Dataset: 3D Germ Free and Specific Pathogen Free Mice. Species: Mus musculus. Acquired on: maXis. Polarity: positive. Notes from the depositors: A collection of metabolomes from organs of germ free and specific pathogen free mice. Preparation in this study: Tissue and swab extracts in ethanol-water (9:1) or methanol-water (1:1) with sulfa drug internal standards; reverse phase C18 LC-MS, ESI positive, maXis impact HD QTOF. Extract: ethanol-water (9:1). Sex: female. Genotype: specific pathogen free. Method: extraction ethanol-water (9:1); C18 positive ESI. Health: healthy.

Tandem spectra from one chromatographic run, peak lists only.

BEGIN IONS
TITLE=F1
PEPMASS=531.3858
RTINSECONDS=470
531.386 100
474.713 12
395.219 11
393.036 11
373.133 11
271.192 14
242.958 11
183.850 10
161.030 11
137.060 10
END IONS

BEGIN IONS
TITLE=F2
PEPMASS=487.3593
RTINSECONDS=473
487.361 100
427.317 8
357.214 7
319.313 9
267.184 8
226.057 7
185.130 7
137.023 6
131.972 8
95.085 8
END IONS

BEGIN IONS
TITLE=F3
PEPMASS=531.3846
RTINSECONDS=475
531.383 100
497.205 8
478.293 9
417.224 8
367.200 11
330.239 11
316.096 9
263.244 10
198.889 8
143.021 8
END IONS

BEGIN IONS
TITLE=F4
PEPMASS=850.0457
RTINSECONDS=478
809.008 23
808.105 21
807.997 100
438.913 19
425.269 22
338.135 23
184.072 20
176.917 20
125.092 20
117.089 20
END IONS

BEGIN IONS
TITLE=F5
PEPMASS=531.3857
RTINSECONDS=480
531.382 100
484.097 12
484.049 11
421.013 12
224.020 13
161.040 12
157.076 11
143.017 20
116.029 10
89.005 12
END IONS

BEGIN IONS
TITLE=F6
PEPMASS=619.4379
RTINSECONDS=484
619.435 100
537.399 14
373.233 19
369.238 22
352.257 14
322.304 13
242.085 15
235.057 14
191.100 15
89.058 14
END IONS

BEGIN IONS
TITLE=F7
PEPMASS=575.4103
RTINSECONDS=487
575.410 100
480.160 13
377.256 11
335.188 12
318.241 13
275.125 13
222.870 12
219.058 11
184.076 13
135.043 12
END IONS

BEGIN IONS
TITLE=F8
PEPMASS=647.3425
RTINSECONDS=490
647.333 49
373.206 11
351.226 11
348.206 24
347.193 100
343.124 11
341.184 13
265.037 11
184.072 22
107.019 12
END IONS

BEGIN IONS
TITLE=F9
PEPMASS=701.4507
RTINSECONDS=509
378.336 7
374.214 33
373.267 19
373.212 100
371.164 9
365.322 6
349.264 6
327.232 6
185.078 5
184.074 24
END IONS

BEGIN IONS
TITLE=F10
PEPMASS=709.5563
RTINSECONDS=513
707.420 8
527.362 5
381.288 8
380.288 27
379.281 85
354.265 31
353.264 100
351.249 22
351.222 6
349.216 7
END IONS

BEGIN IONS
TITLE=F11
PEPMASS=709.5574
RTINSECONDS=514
380.283 25
379.279 55
354.269 15
353.267 100
352.258 14
351.253 12
350.262 13
350.205 12
349.210 11
253.116 11
END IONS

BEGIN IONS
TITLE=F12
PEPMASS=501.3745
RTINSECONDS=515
501.375 100
499.331 14
383.152 10
377.929 9
341.304 10
197.087 11
192.140 10
132.995 9
77.041 11
74.001 12
END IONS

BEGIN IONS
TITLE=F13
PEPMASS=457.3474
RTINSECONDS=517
457.349 100
423.381 11
411.325 11
355.199 13
343.260 11
273.146 11
179.102 11
151.151 11
111.079 10
95.081 11
END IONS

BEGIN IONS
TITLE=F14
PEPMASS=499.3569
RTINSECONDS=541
499.351 100
497.269 31
457.328 33
375.286 40
263.047 38
223.152 41
142.939 65
123.037 31
105.969 28
54.910 29
END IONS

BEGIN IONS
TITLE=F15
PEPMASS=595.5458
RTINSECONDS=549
595.548 100
579.517 18
577.539 18
483.170 18
313.299 17
277.133 16
260.215 17
177.120 16
117.038 17
111.118 17
END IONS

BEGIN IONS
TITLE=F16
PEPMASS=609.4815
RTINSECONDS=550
534.362 13
529.436 13
529.402 14
386.142 13
328.229 31
327.226 100
307.175 10
199.023 12
153.051 13
111.046 14
END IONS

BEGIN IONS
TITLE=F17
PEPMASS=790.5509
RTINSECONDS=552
788.524 10
650.536 12
649.518 12
347.246 11
300.805 10
249.134 10
231.974 11
185.075 10
184.073 100
137.132 10
END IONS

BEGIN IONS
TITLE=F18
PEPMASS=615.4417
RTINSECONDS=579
615.440 100
613.485 11
612.521 12
376.913 10
305.092 12
247.199 9
241.213 10
237.152 9
165.109 10
90.064 9
END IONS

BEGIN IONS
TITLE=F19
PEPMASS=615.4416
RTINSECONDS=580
615.440 100
609.847 11
573.353 10
505.393 11
481.279 12
371.155 10
343.220 13
326.302 11
311.289 10
227.197 11
END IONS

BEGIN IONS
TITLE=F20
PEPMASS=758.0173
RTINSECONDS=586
758.017 43
755.463 19
663.438 18
396.345 22
273.196 18
233.177 21
186.126 26
184.072 100
118.096 17
117.092 32
END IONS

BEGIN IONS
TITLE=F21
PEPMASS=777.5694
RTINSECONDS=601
777.568 42
693.985 16
664.452 12
663.454 9
607.382 13
519.288 8
371.239 9
184.073 100
114.089 8
113.070 11
END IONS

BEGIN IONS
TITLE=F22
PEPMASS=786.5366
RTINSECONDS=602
786.531 40
784.576 34
783.571 33
782.562 35
663.456 23
273.197 26
186.121 39
184.072 95
175.128 26
124.087 100
END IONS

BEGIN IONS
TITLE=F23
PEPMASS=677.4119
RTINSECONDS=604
663.448 62
608.392 21
607.389 100
552.331 20
551.325 77
496.265 14
495.265 62
493.303 11
330.947 11
241.025 12
END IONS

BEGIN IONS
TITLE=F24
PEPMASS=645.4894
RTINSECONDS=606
645.491 100
617.406 9
611.366 8
407.263 9
365.109 9
216.848 10
215.084 9
184.071 8
173.111 11
146.910 7
END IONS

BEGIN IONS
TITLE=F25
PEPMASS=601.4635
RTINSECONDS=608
601.464 100
534.877 8
530.335 8
314.281 7
304.190 9
275.996 9
273.079 10
193.095 7
184.881 7
117.092 8
END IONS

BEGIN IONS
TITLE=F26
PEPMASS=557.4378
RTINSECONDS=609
557.436 100
555.441 6
544.922 7
419.224 8
344.030 7
299.108 6
293.190 7
197.029 6
177.128 7
80.949 6
END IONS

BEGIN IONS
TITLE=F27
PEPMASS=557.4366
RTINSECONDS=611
557.438 100
502.150 8
441.327 7
327.211 8
311.847 8
228.223 7
226.885 7
214.996 7
107.969 7
95.083 8
END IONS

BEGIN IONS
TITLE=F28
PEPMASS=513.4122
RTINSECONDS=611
513.409 100
421.404 6
406.793 6
371.032 8
285.812 6
283.262 6
181.057 5
135.068 5
133.121 7
123.040 6
END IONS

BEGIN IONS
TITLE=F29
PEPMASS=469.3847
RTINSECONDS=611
469.385 100
467.804 15
418.337 11
416.351 11
415.265 13
241.794 12
179.105 12
133.084 10
129.119 10
113.059 12
END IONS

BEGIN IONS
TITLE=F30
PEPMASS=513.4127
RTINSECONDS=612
513.412 100
469.347 6
452.349 6
318.787 6
283.263 7
190.902 6
133.102 6
133.084 6
127.148 6
100.076 6
END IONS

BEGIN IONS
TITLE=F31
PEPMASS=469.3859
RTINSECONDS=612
469.387 100
467.533 13
453.102 8
403.393 8
339.298 9
301.827 8
283.105 10
221.193 10
181.081 7
95.085 9
END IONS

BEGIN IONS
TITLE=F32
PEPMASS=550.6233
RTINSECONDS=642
550.627 100
548.344 14
547.427 18
546.283 15
371.169 16
245.138 15
220.054 13
203.126 16
117.096 15
87.042 16
END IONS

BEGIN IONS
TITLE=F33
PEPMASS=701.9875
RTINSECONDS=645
698.462 81
395.795 48
273.202 48
264.183 64
206.895 54
206.141 47
177.117 46
158.127 52
157.122 100
108.087 52
END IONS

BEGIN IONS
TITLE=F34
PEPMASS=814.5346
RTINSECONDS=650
814.532 100
812.538 26
316.209 25
229.278 17
229.144 39
203.131 25
200.120 22
87.045 19
79.053 17
63.025 20
END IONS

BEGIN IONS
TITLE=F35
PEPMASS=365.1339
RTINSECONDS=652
350.327 78
324.329 77
250.165 100
239.085 86
238.117 77
187.117 97
184.170 89
107.087 88
87.042 100
80.945 92
END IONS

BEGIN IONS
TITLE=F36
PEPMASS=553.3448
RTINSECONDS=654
551.631 21
551.404 15
550.626 100
537.288 13
486.237 13
368.974 13
366.439 15
312.873 12
221.000 13
216.919 21
END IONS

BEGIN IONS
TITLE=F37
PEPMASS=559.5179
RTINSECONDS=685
559.521 100
557.433 15
524.310 11
500.340 16
436.975 11
421.221 12
390.852 11
330.991 13
310.950 12
226.975 11
END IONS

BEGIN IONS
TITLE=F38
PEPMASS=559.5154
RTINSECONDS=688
559.513 100
557.466 23
515.316 28
420.776 21
317.171 21
289.837 22
285.246 21
269.241 21
90.976 25
80.949 21
END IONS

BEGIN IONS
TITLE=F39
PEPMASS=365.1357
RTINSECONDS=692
363.156 89
327.186 66
234.077 77
226.948 77
189.962 86
184.174 75
183.182 100
163.113 98
140.958 94
135.117 100
END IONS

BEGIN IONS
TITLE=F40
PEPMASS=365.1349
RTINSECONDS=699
363.182 100
363.148 66
312.325 76
226.027 85
224.002 66
184.173 89
177.052 73
161.040 73
144.941 70
123.060 97
END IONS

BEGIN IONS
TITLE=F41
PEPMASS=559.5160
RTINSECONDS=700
559.512 100
516.321 17
515.326 20
371.154 13
320.181 15
295.158 13
265.066 13
217.083 13
158.965 19
90.977 13
END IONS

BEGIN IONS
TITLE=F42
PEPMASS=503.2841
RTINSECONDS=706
503.282 100
501.379 17
501.345 22
458.274 19
457.282 28
239.149 25
184.890 27
175.031 16
161.015 16
107.963 20
END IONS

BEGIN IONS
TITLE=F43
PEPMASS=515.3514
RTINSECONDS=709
515.351 100
390.180 16
373.191 22
351.001 16
229.109 16
216.919 17
184.892 19
158.965 16
145.103 17
89.060 20
END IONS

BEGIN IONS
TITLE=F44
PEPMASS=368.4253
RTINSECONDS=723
368.428 100
366.395 9
324.327 42
213.117 10
184.166 10
183.188 20
180.136 9
176.069 9
124.085 9
95.084 10
END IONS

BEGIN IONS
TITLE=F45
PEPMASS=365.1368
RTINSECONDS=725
363.277 43
309.165 56
265.183 41
261.136 47
237.030 40
194.873 62
183.182 52
173.020 50
162.053 48
82.946 100
END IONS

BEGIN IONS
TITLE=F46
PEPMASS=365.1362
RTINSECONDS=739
363.201 40
349.320 40
345.204 34
324.317 51
319.114 57
297.186 42
231.057 43
184.888 50
183.182 100
90.938 44
END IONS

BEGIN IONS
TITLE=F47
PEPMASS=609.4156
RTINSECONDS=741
609.417 100
568.888 13
565.567 12
563.385 13
499.011 12
343.106 12
291.155 14
290.979 13
230.077 13
139.076 16
END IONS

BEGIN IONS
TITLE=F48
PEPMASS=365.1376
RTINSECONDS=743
330.282 62
323.858 74
285.146 65
241.109 60
213.162 67
206.890 64
184.201 64
183.188 67
90.974 100
80.943 80
END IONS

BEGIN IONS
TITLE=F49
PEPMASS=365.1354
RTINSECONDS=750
357.786 72
352.388 54
349.324 66
195.992 66
183.179 62
162.998 70
144.078 82
141.092 100
105.068 55
92.980 63
END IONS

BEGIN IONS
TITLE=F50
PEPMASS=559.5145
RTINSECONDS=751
559.515 100
536.364 19
515.321 30
445.296 24
431.028 20
244.917 19
218.083 21
216.920 54
203.040 20
190.974 26
END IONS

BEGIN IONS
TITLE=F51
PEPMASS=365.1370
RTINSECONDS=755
339.350 74
324.323 100
305.153 71
272.969 81
268.160 92
190.990 92
162.902 77
161.022 94
121.083 100
94.062 77
END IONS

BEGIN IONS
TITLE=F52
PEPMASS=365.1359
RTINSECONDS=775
363.323 100
362.297 86
324.366 62
320.219 63
285.172 62
253.860 65
242.946 72
230.976 63
184.922 73
90.975 73
END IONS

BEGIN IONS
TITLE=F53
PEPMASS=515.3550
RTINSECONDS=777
515.349 100
513.403 13
459.190 11
443.326 10
426.800 12
426.262 12
372.167 10
323.150 10
283.277 18
162.056 10
END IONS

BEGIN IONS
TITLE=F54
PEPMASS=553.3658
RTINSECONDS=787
551.691 14
551.634 45
551.367 21
550.631 100
520.775 13
402.181 16
313.178 23
300.127 14
183.188 13
124.101 13
END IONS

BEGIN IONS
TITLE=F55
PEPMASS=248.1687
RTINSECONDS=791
230.125 11
181.076 9
176.122 12
166.114 12
148.086 21
125.090 9
124.086 100
111.056 11
107.062 25
83.059 15
END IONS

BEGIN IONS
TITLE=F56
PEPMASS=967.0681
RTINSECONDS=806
962.934 6
924.013 13
923.014 51
922.115 8
922.008 100
827.200 7
574.911 7
482.812 7
388.172 6
345.115 6
END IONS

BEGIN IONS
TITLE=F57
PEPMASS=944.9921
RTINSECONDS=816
944.991 100
777.919 77
704.175 59
673.206 82
613.736 68
517.852 56
403.948 55
376.681 57
201.123 63
129.103 59
END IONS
